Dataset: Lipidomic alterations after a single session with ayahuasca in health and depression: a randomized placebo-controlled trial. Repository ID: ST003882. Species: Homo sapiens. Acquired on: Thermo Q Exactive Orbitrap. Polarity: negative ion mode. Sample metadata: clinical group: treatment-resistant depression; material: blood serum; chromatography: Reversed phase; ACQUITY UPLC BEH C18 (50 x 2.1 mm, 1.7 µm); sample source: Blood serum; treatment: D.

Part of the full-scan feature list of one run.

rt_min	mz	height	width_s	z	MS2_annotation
5.45	451.292	2.7e6	8	1
5.45	317.037	1.6e6	6	-
5.45	389.088	9.5e5	6	1
5.45	377.058	8.8e5	6	1
5.45	339.200	8.0e5	9	-
5.46	124.991	1.9e6	10	-
5.46	311.169	1.4e6	9	-
5.46	297.153	5.9e5	10	-
5.49	112.986	1.2e6	27	-
5.50	353.014	9.2e5	9	1
5.50	380.033	5.4e5	10	-
5.51	519.279	6.2e5	12	1
5.60	578.346	1.3e6	9	1
5.72	146.966	1.7e7	114	-
5.73	286.912	1.5e6	118	-
5.82	288.909	6.6e5	118	-
5.88	283.264	3.3e7	7	1
5.88	379.252	1.3e6	7	1
5.88	365.267	1.1e6	7	1
6.12	235.954	9.5e5	116	-
6.14	143.108	1.6e6	62	-	C8H15O2-
6.14	313.931	1.6e6	114	-
6.32	403.306	1.1e6	6	1
6.37	554.346	9.9e5	10	1
6.80	167.932	2.9e6	112	-
6.83	119.947	8.9e5	116	-
7.00	169.929	9.2e5	112	-
7.01	554.346	7.5e6	12	1
7.01	636.350	5.5e5	10	1
7.02	143.108	1.5e6	35	-	C8H15O2-
7.02	546.259	9.3e5	116	-
7.08	393.278	1.1e6	7	1
7.10	417.322	1.0e7	7	1
7.24	580.362	8.8e5	12	1
7.42	540.321	6.7e5	11	-
7.43	489.248	9.8e5	12	1
7.44	441.263	1.3e7	10	1
7.44	420.297	9.4e5	8	1
7.44	353.014	8.9e5	10	1
7.44	452.294	8.0e5	10	-
7.44	618.299	6.1e5	10	-
7.45	393.278	3.0e7	7	1
7.45	124.991	1.9e6	7	-
7.45	317.037	1.1e6	7	1
7.45	377.058	5.7e5	7	1
7.48	417.322	2.4e8	7	1
7.48	403.307	7.3e6	7	1
7.49	380.033	6.2e5	11	1
7.49	591.280	5.5e5	10	-
7.49	615.324	5.1e5	7	-
7.53	112.986	1.4e6	38	-
7.53	519.279	1.2e6	12	1
7.60	167.932	2.2e6	32	-
7.60	119.947	9.0e5	64	-
7.66	169.929	7.2e5	29	-
7.67	146.966	1.5e7	42	-
7.67	313.931	1.3e6	31	-
8.06	546.259	1.8e6	56	-
8.11	683.594	8.6e5	47	-
8.11	547.261	6.7e5	52	-
8.11	521.237	6.1e5	48	-
8.11	762.585	5.9e5	26	-
8.12	311.296	7.4e5	6	1
8.13	519.240	1.3e6	85	-
8.21	761.582	1.3e6	32	-
8.22	857.519	5.2e5	5	1
8.24	471.282	5.5e5	60	-
8.29	465.273	9.7e5	19	-
8.31	465.280	8.2e5	12	-
8.43	491.244	6.8e5	56	-
8.44	465.335	8.8e5	16	1
8.45	443.248	6.5e6	6	1
8.45	479.224	1.1e6	7	1
8.45	503.214	1.1e6	6	1
8.46	506.243	9.0e5	6	1
8.66	445.354	8.0e6	5	1
8.66	421.309	7.2e5	5	1
8.68	483.264	8.0e5	61	1
8.71	389.309	9.7e6	51	1
8.71	479.323	1.1e6	66	1
8.71	453.289	1.1e6	57	-
8.71	465.577	5.5e5	12	1
8.72	465.308	2.9e8	66	1
8.72	468.282	3.7e7	81	1
8.72	441.263	3.0e7	66	1
8.72	451.292	1.7e7	64	-
8.72	615.324	1.1e7	97	1
8.72	405.286	8.0e6	64	1
8.72	591.280	6.9e6	10	1
8.72	618.299	6.2e6	8	1
8.72	493.339	5.2e6	84	-
8.72	519.279	4.2e6	66	1
8.72	543.285	2.6e6	62	-
8.72	555.303	2.3e6	92	1
8.72	124.991	2.2e6	83	-
8.72	489.247	2.0e6	70	1
8.72	669.296	1.4e6	17	1
8.72	661.526	1.1e6	13	1
8.72	690.561	1.0e6	18	1
8.72	853.590	1.0e6	5	1
